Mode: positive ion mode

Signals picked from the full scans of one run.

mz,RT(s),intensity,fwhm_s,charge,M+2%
565.265,163,2.4e3,3,2,-
271.916,163,2.1e3,2,-,-
511.509,163,6.9e3,2,2,-
430.264,163,5.8e3,2,2,-
377.178,163,5.5e3,3,3,-
471.758,163,4.5e3,2,-,-
628.335,163,3.4e3,3,3,-
361.121,163,2.9e3,3,-,-
490.774,163,2.7e3,3,-,-
512.258,163,2.1e3,2,-,-
229.142,163,2.1e3,8,-,-
511.758,164,7.9e3,2,-,-
471.507,164,4.7e3,2,2,-
681.671,164,4.4e3,2,3,-
551.632,164,3.0e3,2,3,-
723.860,164,2.8e3,2,2,-
403.233,164,2.5e3,3,2,-
420.996,164,2.1e3,2,-,-
534.888,164,5.9e3,3,-,-
535.088,164,4.7e3,2,-,-
534.688,164,4.3e3,2,-,-
691.805,164,3.7e3,3,2,-
218.977,164,3.3e3,3,-,-
668.354,164,3.0e3,3,2,-
446.078,164,2.1e3,1,-,-
668.107,164,2.0e3,2,2,-
395.712,164,8.8e3,2,2,-
505.932,164,2.8e3,3,-,-
394.877,164,2.5e3,1,-,-
535.285,164,2.5e3,3,-,-
421.754,164,2.4e3,2,-,-
264.161,164,2.1e3,2,-,-
426.963,165,1.1e4,2,2,-
568.945,165,1.1e4,2,3,-
427.214,165,1.0e4,2,-,-
833.937,165,8.7e3,2,2,-
478.238,165,7.9e3,3,2,-
506.274,165,6.2e3,2,3,-
478.487,165,5.0e3,2,-,-
581.597,165,3.4e3,2,-,-
436.448,165,2.9e3,2,2,-
436.698,165,2.7e3,2,-,-
563.620,165,2.5e3,2,3,-
240.121,165,2.5e3,2,-,-
637.316,165,2.5e3,2,3,-
304.150,165,2.3e3,3,-,-
582.262,165,2.2e3,3,-,-
852.909,165,2.2e3,2,2,-
618.560,165,4.1e3,2,2,-
618.308,165,3.7e3,3,2,-
431.232,165,3.7e3,2,-,-
431.027,165,3.2e3,2,-,-
522.778,165,2.0e3,1,-,-
538.781,165,1.1e4,2,2,-
441.183,165,1.0e4,2,1,-
538.533,165,9.1e3,2,2,-
272.936,165,7.3e3,2,-,-
415.255,165,6.5e3,2,-,-
447.564,165,3.4e3,2,3,-
453.205,165,2.5e3,2,-,-
625.589,165,2.5e3,2,-,-
431.429,165,2.3e3,2,-,-
717.703,165,2.3e3,2,3,-
463.158,165,2.2e3,2,-,-
300.198,166,1.0e4,3,2,-
514.802,166,3.2e3,2,-,-
476.612,166,2.5e3,3,3,-
344.875,166,2.1e3,32,-,-
343.128,166,1.0e4,2,-,-
343.538,166,8.5e3,2,3,-
694.543,166,4.4e3,3,-,-
360.236,166,3.1e3,3,-,-
448.225,166,6.5e3,2,-,-
257.975,166,4.7e3,17,1,-
694.338,166,3.5e3,3,-,-
694.748,166,2.6e3,3,-,-
867.672,166,2.1e3,2,2,-
397.228,167,1.1e4,2,2,-
239.966,167,6.5e3,5,-,-
236.999,167,3.7e3,16,-,-
552.252,167,2.7e3,2,2,-
514.914,167,2.7e3,2,-,-
381.151,167,2.6e3,1,3,-
248.223,167,1.1e4,2,-,-
502.597,167,9.5e3,2,-,-
417.227,167,9.3e3,3,3,-
274.965,167,2.5e3,22,-,-
521.154,167,2.4e3,2,-,-
513.298,167,2.2e3,5,-,-
502.269,167,1.1e4,3,-,-
644.990,167,7.6e3,2,3,-
656.354,167,5.1e3,2,2,-
441.789,167,4.3e3,2,2,-
442.925,167,3.7e3,2,3,-
489.790,167,3.3e3,3,-,-
625.336,167,2.9e3,4,2,-
493.484,167,2.8e3,3,-,-
752.885,167,2.7e3,2,-,-
492.478,167,2.5e3,3,2,-
493.730,167,2.2e3,2,-,-
446.242,167,7.7e3,2,3,-
656.605,167,7.0e3,3,2,-
101.950,167,2.9e3,65,-,-
492.730,167,2.6e3,3,-,-
438.225,167,2.3e3,2,2,-
647.317,167,2.2e3,3,-,-
882.564,167,2.1e3,2,-,-
615.296,168,7.9e3,2,2,-
753.857,168,5.7e3,2,-,-
542.288,168,4.5e3,3,2,-
515.226,168,3.4e3,2,3,-
245.138,168,3.4e3,2,-,-
794.437,168,2.9e3,2,2,-
537.289,168,2.5e3,3,3,-
423.185,168,2.5e3,3,3,-
716.940,168,2.1e3,2,-,-
640.137,168,9.6e3,2,-,-
640.338,168,8.8e3,2,-,-
640.537,168,5.5e3,2,-,-
639.937,168,5.3e3,2,-,-
457.198,168,4.2e3,3,2,-
522.634,168,3.7e3,2,3,-
589.785,168,2.7e3,2,2,-
640.739,168,2.7e3,2,-,-
544.614,168,2.6e3,2,-,-
590.033,168,2.4e3,2,-,-
717.138,168,2.2e3,2,-,-
700.367,168,9.8e3,2,3,-
533.618,168,5.4e3,2,3,-
533.782,168,5.0e3,2,-,-
535.266,168,4.9e3,2,-,-
526.279,168,3.8e3,2,-,-
533.448,168,2.8e3,2,-,-
713.352,168,2.8e3,2,-,-
799.922,168,2.3e3,1,-,-
618.119,169,6.8e3,3,3,-
529.965,169,5.4e3,3,-,-
617.955,169,5.2e3,3,3,-
741.543,169,4.9e3,3,-,-
530.252,169,4.4e3,3,-,-
741.945,169,4.0e3,3,-,-
535.013,169,3.2e3,3,-,-
462.253,169,2.7e3,2,-,-
741.344,169,2.7e3,3,-,-
618.126,169,7.1e3,4,3,-
741.745,169,5.9e3,3,-,-
530.108,169,5.6e3,3,-,-
576.561,169,5.2e3,2,2,-
576.313,169,4.0e3,2,2,-
530.393,169,3.4e3,2,-,-
461.651,169,3.3e3,3,-,-
735.232,169,2.9e3,3,-,-
742.141,169,2.3e3,3,-,-
465.876,169,2.3e3,1,-,-
765.756,169,2.3e3,2,-,-
643.453,169,2.2e3,3,-,-
643.329,169,2.2e3,3,2,-
618.454,169,6.7e3,3,-,-
239.969,169,6.6e3,4,-,-
461.451,169,5.6e3,2,-,-
461.252,169,4.6e3,2,-,-
754.356,169,3.2e3,3,-,-
628.794,169,2.6e3,1,-,-
735.092,169,2.4e3,2,-,-
643.579,169,2.2e3,3,-,-
735.517,169,2.1e3,3,-,-
439.167,170,6.7e3,3,-,-
648.968,170,4.1e3,3,3,-
645.302,170,3.3e3,2,3,-
273.095,170,3.0e3,2,-,-
778.557,170,2.9e3,3,-,-
553.259,170,2.6e3,3,-,-
774.158,170,2.4e3,3,-,-
556.400,170,2.3e3,3,-,-
860.992,170,2.3e3,4,-,-
441.166,170,2.2e3,1,-,-
493.836,170,7.7e3,2,3,-
649.133,170,7.4e3,3,3,-
556.685,170,6.1e3,3,-,-
686.350,170,6.0e3,3,-,-
779.156,170,4.7e3,3,-,-
717.662,170,4.5e3,4,-,-
686.602,170,3.9e3,2,-,-
645.467,170,3.7e3,3,3,-
459.281,170,3.3e3,2,-,-
774.559,170,2.5e3,3,-,-
774.357,170,2.5e3,2,-,-
512.612,170,2.4e3,3,3,-
740.249,170,1.0e4,2,2,-
814.306,170,7.4e3,3,2,-
556.541,170,6.2e3,3,-,-
778.756,170,5.6e3,3,-,-
498.943,170,5.3e3,2,3,-
529.332,170,5.1e3,2,-,-
778.957,170,4.7e3,3,-,-
861.188,170,4.6e3,4,-,-
556.831,170,4.5e3,3,-,-
732.261,170,4.4e3,2,2,-
506.485,170,4.1e3,3,3,-
779.367,170,3.8e3,2,-,-
576.956,170,3.5e3,2,-,-
833.276,170,3.1e3,2,2,-
556.406,170,3.1e3,3,-,-
556.975,170,3.0e3,3,-,-
553.400,170,2.7e3,3,-,-
747.910,170,2.3e3,2,-,-
724.147,170,2.2e3,2,-,-
759.223,170,2.1e3,2,-,-
239.966,171,6.4e3,2,-,-
555.857,171,6.2e3,2,3,-
585.811,171,6.0e3,2,2,-
231.910,171,4.5e3,3,-,-
676.474,171,3.9e3,3,-,-
676.313,171,2.9e3,4,3,-
700.842,171,2.9e3,3,-,-
568.506,171,2.6e3,2,3,-
619.310,171,2.5e3,3,-,-
538.336,171,2.3e3,2,-,-
701.092,171,2.2e3,2,-,-
538.750,171,2.2e3,3,-,-
717.828,171,1.1e4,4,3,-
861.388,171,7.5e3,3,1,-
473.757,171,7.5e3,3,2,-
615.425,171,5.7e3,4,-,-
724.321,171,2.6e3,4,3,-
580.124,171,2.4e3,3,-,-
868.984,171,2.2e3,3,-,-
620.325,171,2.1e3,2,-,-
615.710,171,1.1e4,3,-,-
615.567,171,9.9e3,3,-,-
513.612,171,9.7e3,2,3,-
861.589,171,7.9e3,3,-,-
861.987,171,5.1e3,3,-,-
517.972,171,4.6e3,2,-,-
748.671,171,4.3e3,3,-,-
769.918,171,2.3e3,2,-,-
615.852,172,9.5e3,3,-,-
748.837,172,8.6e3,3,-,-
718.661,172,6.7e3,3,-,-
615.995,172,6.1e3,3,-,-
648.128,172,4.2e3,2,-,-
724.482,172,3.2e3,3,3,-
869.177,172,2.9e3,3,-,-
684.688,172,2.4e3,2,-,-
255.013,172,2.3e3,3,-,-
647.931,172,2.3e3,2,-,-
676.811,172,2.3e3,3,-,-
861.784,172,6.4e3,3,-,-
388.440,172,5.2e3,2,-,-
435.198,172,4.7e3,2,-,-
518.599,172,4.5e3,2,-,-
536.572,172,4.3e3,2,3,-
388.693,172,4.1e3,2,-,-
784.877,172,3.4e3,2,2,-
376.888,172,3.3e3,3,3,-
402.685,172,3.3e3,3,-,-
402.430,172,3.2e3,2,2,-
898.402,172,3.1e3,4,-,-
388.947,172,3.1e3,2,-,-
862.188,172,2.7e3,3,-,-
869.375,172,2.6e3,3,-,-
616.286,172,2.5e3,2,-,-
530.914,172,2.4e3,2,3,-
444.682,172,2.4e3,2,-,-
597.787,172,2.2e3,3,-,-
520.235,172,2.1e3,2,-,-
643.817,172,9.3e3,2,2,-
642.147,172,8.5e3,3,-,-
579.589,172,6.2e3,2,3,-
592.326,172,6.0e3,2,2,-
898.800,172,6.0e3,3,-,-
603.821,172,5.9e3,3,2,-
898.603,172,5.5e3,3,-,-
434.948,172,5.3e3,2,2,-
899.002,172,5.2e3,3,-,-
642.003,172,5.1e3,4,-,-
564.825,172,3.9e3,2,2,-
616.136,172,3.6e3,4,-,-
565.603,172,3.4e3,2,3,-
594.614,172,2.9e3,2,3,-
597.953,172,2.8e3,4,-,-
395.555,172,2.8e3,2,-,-
314.484,172,2.7e3,1,3,-
685.270,172,2.5e3,2,-,-
304.093,172,2.3e3,2,-,-
444.431,172,2.1e3,2,-,-
457.768,172,9.7e3,2,-,-
642.290,172,9.7e3,3,-,-
457.516,172,8.3e3,2,2,-
643.567,172,7.0e3,2,2,-
622.810,172,6.6e3,2,2,-
642.579,172,6.0e3,4,-,-
455.635,172,5.9e3,2,-,-
428.675,172,4.5e3,3,2,-
834.367,172,4.2e3,2,-,-
642.723,172,4.0e3,3,-,-
609.683,172,4.0e3,2,3,-
717.340,172,3.4e3,4,-,-
899.199,172,3.3e3,3,-,-
717.545,172,3.0e3,4,-,-
857.759,172,2.7e3,2,-,-
858.081,172,2.7e3,2,3,-
393.954,172,2.5e3,2,-,-
872.312,172,2.4e3,2,-,-
749.505,173,9.6e3,3,-,-
623.062,173,8.0e3,2,2,-
642.434,173,7.6e3,3,-,-
648.300,173,3.7e3,2,-,-
648.497,173,3.2e3,2,-,-
447.650,173,3.1e3,2,2,-
301.076,173,2.6e3,38,-,-
648.700,173,2.5e3,2,-,-
703.279,173,2.4e3,2,-,-
830.414,173,2.4e3,2,-,-
632.801,173,2.4e3,2,-,-
659.824,173,2.4e3,3,2,-
585.283,173,1.1e4,2,-,-
585.033,173,9.3e3,2,2,-
468.230,173,7.3e3,3,-,-
499.596,173,5.1e3,2,3,-
416.229,173,4.5e3,3,-,-
516.700,173,3.6e3,2,-,-
642.716,173,3.3e3,3,-,-
468.831,173,3.3e3,3,-,-
520.802,173,3.1e3,2,-,-
497.724,173,3.1e3,2,-,-
335.876,173,3.0e3,2,3,-
598.123,173,3.0e3,4,-,-
749.836,173,2.9e3,4,-,-
435.759,173,2.6e3,2,-,-
810.119,173,2.4e3,2,2,-
577.550,173,2.3e3,2,-,-
594.769,173,2.1e3,2,-,-
468.430,173,9.3e3,2,-,-
468.630,173,7.2e3,2,-,-
585.789,173,3.6e3,3,-,-
475.324,173,3.1e3,2,2,-
703.652,173,2.4e3,4,-,-
899.402,173,2.1e3,3,-,-
503.691,174,3.5e3,3,-,-
346.510,174,3.5e3,2,3,-
685.709,174,3.0e3,3,-,-
685.913,174,2.6e3,2,-,-
519.263,174,2.5e3,4,-,-
629.358,174,2.1e3,2,2,-
706.624,174,1.2e4,2,2,-
565.701,174,8.9e3,2,-,-
565.904,174,7.4e3,2,-,-
707.377,174,7.3e3,2,-,-
565.502,174,5.8e3,2,-,-
573.292,174,5.6e3,2,-,-
503.889,174,5.1e3,3,-,-
566.105,174,4.2e3,2,-,-
573.094,174,4.0e3,2,-,-
504.089,174,3.7e3,3,-,-
716.108,174,3.7e3,2,2,-
942.162,174,3.3e3,2,-,-
598.283,174,3.3e3,5,-,-
725.376,174,3.3e3,3,1,-
629.609,174,3.2e3,3,2,-
672.152,174,3.0e3,2,-,-
671.952,174,2.8e3,2,-,-
726.037,174,2.7e3,2,3,-
573.693,174,2.6e3,1,-,-
942.495,174,2.5e3,2,-,-
836.982,174,2.4e3,3,-,-
501.290,174,2.3e3,2,-,-
716.866,174,2.1e3,2,-,-
525.288,174,9.5e3,2,1,-
573.499,174,4.2e3,2,-,-
503.306,174,2.4e3,3,-,-
717.740,174,2.2e3,3,-,-
504.292,174,2.0e3,3,-,-
697.654,175,3.1e3,4,-,-
282.907,175,2.7e3,13,-,-
494.277,175,8.0e3,2,-,-
239.966,175,6.9e3,15,-,-
329.855,175,6.4e3,2,3,-
837.184,175,2.9e3,4,-,-
380.222,175,2.8e3,2,2,-
342.503,175,2.3e3,2,-,-
308.126,175,8.1e3,3,2,-
697.825,175,5.2e3,4,-,-
627.675,175,4.6e3,2,1,-
837.585,175,4.0e3,5,-,-
837.386,175,3.9e3,4,-,-
573.641,175,3.3e3,2,3,-
471.762,176,2.4e3,2,-,-
255.010,176,2.4e3,2,-,-
471.009,176,9.9e3,3,2,-
471.259,176,9.6e3,3,-,-
697.992,176,5.4e3,4,3,-
604.314,176,4.9e3,2,3,-
304.209,176,3.9e3,2,-,-
705.395,176,3.7e3,3,2,-
628.336,176,2.1e3,3,-,-
698.157,176,6.4e3,4,3,-
215.092,176,4.7e3,141,-,-
628.013,176,4.1e3,3,-,-
564.320,176,4.0e3,2,2,-
